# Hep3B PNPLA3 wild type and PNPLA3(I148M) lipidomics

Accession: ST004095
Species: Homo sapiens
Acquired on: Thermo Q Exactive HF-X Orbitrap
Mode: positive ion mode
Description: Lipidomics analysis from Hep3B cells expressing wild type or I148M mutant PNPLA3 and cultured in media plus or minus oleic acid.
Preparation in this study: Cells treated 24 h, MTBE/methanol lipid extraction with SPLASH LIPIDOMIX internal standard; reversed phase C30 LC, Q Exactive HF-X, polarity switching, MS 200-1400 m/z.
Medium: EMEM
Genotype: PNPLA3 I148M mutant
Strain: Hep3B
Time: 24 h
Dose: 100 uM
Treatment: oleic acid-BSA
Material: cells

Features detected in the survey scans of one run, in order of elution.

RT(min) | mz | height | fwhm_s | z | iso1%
15.32 | 632.5974 | 6.8e5 | 6 | 1 | 44
15.34 | 688.5870 | 2.0e6 | 6 | - | -
15.35 | 693.5429 | 1.7e6 | 6 | 1 | 49
15.35 | 740.6185 | 1.1e6 | 6 | 1 | 51
15.35 | 777.6190 | 1.1e6 | 21 | - | -
15.35 | 745.5765 | 7.4e5 | 6 | - | -
15.35 | 709.5174 | 6.9e5 | 6 | 1 | 41
15.35 | 893.6836 | 5.5e5 | 17 | - | -
15.39 | 747.6634 | 6.2e5 | 26 | - | -
15.40 | 776.6155 | 2.0e6 | 22 | - | -
15.40 | 892.6790 | 8.6e5 | 19 | - | -
15.41 | 749.6060 | 8.8e5 | 7 | 1 | 64
15.41 | 744.6484 | 7.7e5 | 7 | - | -
15.43 | 803.6346 | 4.4e6 | 30 | 1 | 27
15.45 | 669.5427 | 4.0e6 | 9 | 1 | 47
15.45 | 664.5873 | 3.6e6 | 10 | - | -
15.45 | 604.5996 | 5.5e5 | 8 | 1 | 59
15.46 | 1134.7872 | 3.0e6 | 7 | 1 | 75
15.46 | 946.7188 | 9.2e5 | 7 | 1 | 51
15.46 | 1151.8141 | 6.8e5 | 7 | 1 | 67
15.46 | 802.5729 | 6.7e5 | 7 | 1 | 45
15.46 | 1156.7693 | 5.9e5 | 8 | 1 | 87
15.46 | 629.5493 | 5.4e5 | 9 | 1 | 39
15.46 | 760.6937 | 5.4e5 | 26 | - | -
15.48 | 642.5793 | 3.7e6 | 8 | 1 | 45
15.48 | 685.5173 | 1.5e6 | 10 | 1 | 46
15.48 | 664.6355 | 1.3e6 | 7 | - | -
15.48 | 811.6034 | 1.1e6 | 22 | - | -
15.49 | 620.5975 | 3.6e6 | 8 | 1 | 47
15.49 | 602.5870 | 3.4e6 | 8 | 1 | 48
15.49 | 866.6628 | 2.7e6 | 31 | 1 | 58
15.49 | 1325.8665 | 1.2e6 | 8 | 1 | 82
15.49 | 1342.8935 | 7.1e5 | 7 | 1 | 73
15.51 | 772.6198 | 2.2e6 | 27 | - | -
15.51 | 634.6131 | 1.7e6 | 6 | 1 | 54
15.51 | 902.8175 | 1.3e6 | 4 | - | -
15.51 | 730.6616 | 1.0e6 | 24 | 1 | 19
15.51 | 656.5951 | 9.5e5 | 6 | - | -
15.51 | 1347.8489 | 5.7e5 | 8 | 1 | 70
15.51 | 877.8043 | 5.3e5 | 4 | - | -
15.51 | 739.5707 | 5.3e5 | 24 | - | -
15.54 | 578.5871 | 6.5e6 | 6 | 1 | 42
15.54 | 600.5692 | 1.5e6 | 6 | 1 | 42
15.54 | 622.6256 | 9.0e5 | 6 | 1 | 48
15.56 | 933.2701 | 1.9e6 | 8 | 1 | 87
15.57 | 576.5714 | 3.8e6 | 6 | 1 | 41
15.57 | 594.5819 | 3.4e6 | 6 | 1 | 43
15.57 | 616.5641 | 3.3e6 | 6 | 1 | 38
15.57 | 271.1515 | 1.0e6 | 22 | - | -
15.57 | 638.6189 | 8.7e5 | 8 | 1 | 39
15.57 | 759.6734 | 8.2e5 | 22 | - | -
15.57 | 632.5340 | 6.2e5 | 6 | 1 | 37
15.59 | 631.5274 | 9.1e5 | 6 | - | -
15.59 | 725.6870 | 8.8e5 | 25 | 1 | 48
15.59 | 217.1046 | 5.8e5 | 32 | - | -
15.60 | 745.6562 | 5.5e6 | 23 | 1 | 46
15.60 | 724.6049 | 2.3e6 | 26 | - | -
15.60 | 1006.8603 | 7.8e5 | 25 | - | -
15.62 | 707.6060 | 1.7e6 | 27 | - | -
15.62 | 647.4588 | 1.3e6 | 10 | 1 | 44
15.62 | 1028.9166 | 1.0e6 | 22 | 1 | 41
15.62 | 707.4913 | 6.3e5 | 25 | - | -
15.63 | 822.6363 | 2.8e6 | 16 | 1 | 60
15.63 | 801.6789 | 2.5e6 | 14 | 1 | 27
15.63 | 1148.8029 | 1.4e6 | 6 | 1 | 68
15.63 | 743.6791 | 5.5e5 | 17 | - | -
15.65 | 669.6289 | 5.4e6 | 12 | 1 | 54
15.65 | 713.6656 | 1.9e6 | 9 | 1 | 37
15.65 | 771.6378 | 1.7e6 | 6 | - | -
15.65 | 874.6308 | 1.7e6 | 7 | 1 | 64
15.65 | 1110.7871 | 9.8e5 | 6 | 1 | 53
15.65 | 1134.7852 | 6.7e5 | 7 | - | -
15.65 | 773.6214 | 6.6e5 | 13 | - | -
15.65 | 692.6134 | 5.7e5 | 19 | - | -
15.65 | 742.6824 | 5.6e5 | 7 | - | -
15.65 | 695.5585 | 5.3e5 | 5 | - | -
15.66 | 690.6504 | 5.7e6 | 5 | 1 | 48
15.66 | 686.6560 | 4.3e6 | 10 | 1 | 55
15.66 | 684.5689 | 2.1e6 | 5 | 1 | 44
15.66 | 649.6607 | 1.7e6 | 12 | 1 | 56
15.66 | 1314.2023 | 1.4e6 | 5 | 1 | 80
15.66 | 972.7334 | 1.1e6 | 5 | 1 | 56
15.66 | 652.6234 | 7.8e5 | 9 | 1 | 33
15.66 | 386.3414 | 6.0e5 | 17 | - | -
15.68 | 848.6525 | 5.7e6 | 18 | 1 | 56
15.68 | 690.6034 | 1.2e6 | 5 | - | -
15.68 | 798.6367 | 7.3e5 | 28 | - | -
15.68 | 608.5981 | 6.8e5 | 7 | 1 | 61
15.68 | 729.6893 | 6.5e5 | 9 | - | -
15.70 | 832.6611 | 4.2e6 | 7 | 1 | 52
15.70 | 792.6706 | 3.0e6 | 6 | 1 | 55
15.70 | 1481.2701 | 1.2e6 | 4 | 1 | 70
15.70 | 821.6500 | 8.5e5 | 15 | - | -
15.72 | 570.4573 | 2.0e6 | 422 | 1 | 38
15.72 | 595.5848 | 1.1e6 | 5 | - | -
15.72 | 857.7199 | 1.0e6 | 13 | - | -
15.72 | 446.8325 | 7.4e5 | 11 | - | -
15.72 | 814.1287 | 6.6e5 | 9 | - | -
15.72 | 426.8210 | 5.9e5 | 15 | - | -
15.74 | 748.6209 | 4.2e6 | 22 | 1 | 50
